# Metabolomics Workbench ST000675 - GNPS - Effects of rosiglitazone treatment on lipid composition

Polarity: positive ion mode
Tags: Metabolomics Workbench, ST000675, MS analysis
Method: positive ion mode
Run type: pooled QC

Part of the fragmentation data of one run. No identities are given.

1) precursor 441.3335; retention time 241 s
59.069 2
276.986 2
335.133 8
380.958 12
381.178 5
383.310 27
441.332 100

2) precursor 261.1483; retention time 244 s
54.985 8
96.959 5
98.978 100
99.984 25
139.007 13
140.000 17
141.006 16
158.998 34
159.029 30
159.911 10
177.079 12
201.067 38
261.147 29

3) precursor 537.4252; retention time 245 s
59.065 100
123.090 13
225.117 23
227.202 18
281.059 29
282.050 55
327.970 28
442.118 24
504.127 61
520.138 35
537.422 70

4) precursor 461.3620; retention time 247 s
120.088 10
309.235 5
393.302 18
415.219 18
416.229 18
419.368 18
461.363 100

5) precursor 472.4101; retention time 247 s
88.114 7
102.126 13
102.131 9
351.266 7
352.257 53
399.260 14
412.284 11
413.265 100
414.265 39
427.321 7
455.315 7
457.287 26
472.404 23

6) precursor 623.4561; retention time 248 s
59.064 8
233.079 2
283.145 4
561.225 4
579.227 1
606.305 5
623.457 100

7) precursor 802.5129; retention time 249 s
59.067 3
184.077 14
617.489 2
617.511 11
802.523 100

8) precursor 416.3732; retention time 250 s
88.114 73
93.078 4
119.083 5
120.085 6
135.119 13
243.171 14
299.167 11
337.306 68
381.320 4
399.248 70
399.327 100
416.371 82

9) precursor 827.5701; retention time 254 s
100.119 60
133.088 8
184.066 32
207.995 19
436.352 30
437.198 100
437.348 35
767.460 49

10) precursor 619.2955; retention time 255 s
117.014 2
477.154 2
499.302 19
589.268 5
589.291 7
589.321 7
619.296 100

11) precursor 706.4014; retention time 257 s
88.113 11
133.083 14
227.196 8
227.213 23
265.253 15
309.282 97
608.466 7
646.190 69
700.457 32
706.410 100

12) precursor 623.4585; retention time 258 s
59.064 16
102.132 2
281.104 4
541.228 3
561.245 6
563.211 2
587.341 3
623.452 100

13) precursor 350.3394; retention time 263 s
88.116 4
98.985 5
112.079 4
151.087 6
176.993 7
207.079 3
224.109 4
254.993 4
267.099 3
308.163 3
308.220 6
333.003 10
333.130 3
350.344 100

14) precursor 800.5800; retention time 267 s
184.073 19
309.281 3
782.567 67
800.576 100

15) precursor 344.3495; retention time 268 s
98.986 8
152.063 6
174.993 10
215.025 8
251.001 7
327.011 18
327.080 100
327.205 6
344.351 54

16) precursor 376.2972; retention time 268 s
98.972 4
256.965 30
274.936 13
341.307 14
376.293 100

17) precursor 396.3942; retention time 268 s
59.064 100
117.071 13
292.267 17
396.397 67

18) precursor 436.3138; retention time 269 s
149.025 100
163.075 10
167.032 20
279.161 26
324.213 19
364.232 20
376.290 79
380.263 31
391.283 78
436.315 52

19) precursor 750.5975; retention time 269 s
184.073 4
309.271 4
360.327 7
413.268 100

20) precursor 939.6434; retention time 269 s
227.196 5
227.205 15
309.266 6
309.278 3
309.296 6
931.104 21
931.140 15
939.635 100

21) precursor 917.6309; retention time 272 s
133.085 1
177.122 1
227.200 7
309.280 12
310.287 1
331.175 1
441.361 1
473.329 2
855.543 4
857.554 2
909.111 14
909.643 2
917.631 100

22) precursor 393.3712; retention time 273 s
67.058 5
71.092 4
109.098 7
149.025 100
150.029 69
151.030 57
167.033 12
169.039 10
280.162 11
281.174 12
393.373 13

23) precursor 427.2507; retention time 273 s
179.004 29
247.065 14
312.959 5
427.249 100

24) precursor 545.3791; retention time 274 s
261.074 11
485.366 10
527.377 100
545.381 67

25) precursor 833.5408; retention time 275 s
195.122 5
213.116 2
213.138 2
219.164 1
219.183 2
309.276 1
355.070 3
417.158 11
592.267 10
703.361 2
704.373 11
773.434 5
825.048 6
833.550 100

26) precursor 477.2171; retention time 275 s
213.162 5
215.143 15
223.050 18
241.072 5
243.174 10
271.212 14
279.115 39
305.032 14
335.176 53
361.097 32
417.163 100
477.216 7

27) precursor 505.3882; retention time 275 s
305.203 16
399.361 19
417.376 31
445.369 5
445.382 15
505.392 100

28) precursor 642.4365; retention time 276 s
457.131 4
505.342 5
512.193 13
513.199 14
568.257 8
569.247 5
569.271 8
624.317 7
625.321 100

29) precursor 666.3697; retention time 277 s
509.184 12
565.247 9
621.310 100
666.369 98

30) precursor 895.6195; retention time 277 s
227.203 17
275.133 3
275.159 10
878.351 11
887.111 40
895.623 100
